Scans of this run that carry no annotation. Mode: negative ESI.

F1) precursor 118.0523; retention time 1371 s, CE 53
51.8392(70)|59.4804(80)|68.4729(100)|69.4600(81)|70.6848(94)

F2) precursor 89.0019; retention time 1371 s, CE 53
71.0139(100)|87.0092(66)

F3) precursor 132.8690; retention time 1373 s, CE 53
50.1900(11)|53.4792(10)|54.2180(10)|56.3914(11)|62.1836(13)|63.8813(13)|71.9579(12)|103.8221(14)|110.7136(15)|116.2043(13)|
132.8694(100)

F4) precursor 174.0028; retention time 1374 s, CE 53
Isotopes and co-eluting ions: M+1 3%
55.5099(4)|61.9882(100)|96.3756(6)|96.9188(5)

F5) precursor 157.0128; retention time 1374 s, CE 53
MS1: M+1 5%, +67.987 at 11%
58.9741(24)|59.0907(24)|66.0028(26)|77.1119(27)|89.0253(100)|107.8680(28)

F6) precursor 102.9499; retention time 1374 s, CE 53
50.2065(31)|53.2516(32)|59.0137(100)|71.9460(40)|82.5549(36)|88.2065(40)|96.6928(44)

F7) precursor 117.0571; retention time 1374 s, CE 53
65.3943(54)|92.6174(53)|99.9268(92)|117.0568(100)

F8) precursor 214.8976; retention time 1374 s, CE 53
55.1316(81)|55.1348(67)|57.7438(70)|63.6898(100)|64.7303(81)|103.0530(87)|152.7070(85)|197.5658(99)

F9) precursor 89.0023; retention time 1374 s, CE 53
71.0139(100)|87.0093(79)

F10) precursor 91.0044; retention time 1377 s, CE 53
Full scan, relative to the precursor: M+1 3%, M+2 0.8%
50.7651(83)|51.6380(83)|53.0586(88)|53.5908(86)|54.0750(93)|56.8646(90)|63.8500(100)|64.4630(86)

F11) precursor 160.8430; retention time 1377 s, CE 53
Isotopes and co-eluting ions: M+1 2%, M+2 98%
73.0299(10)|77.8908(10)|111.0536(10)|160.8436(100)

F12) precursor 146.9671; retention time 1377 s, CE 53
56.0538(5)|58.9588(7)|61.9883(100)|87.9260(10)|89.0253(7)|91.9759(4)|102.9501(13)|135.0247(4)

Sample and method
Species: Rattus norvegicus
Instrument: Thermo Q Exactive Orbitrap
Run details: material: serum; time: 3 weeks treatment; dose: 15 mg/kg/day; health: chronic social isolation (depression model); treatment: fluoxetine; chromatography: HILIC; SeQuant ZIC-HILIC (150 x 2.1mm,5um)
Title: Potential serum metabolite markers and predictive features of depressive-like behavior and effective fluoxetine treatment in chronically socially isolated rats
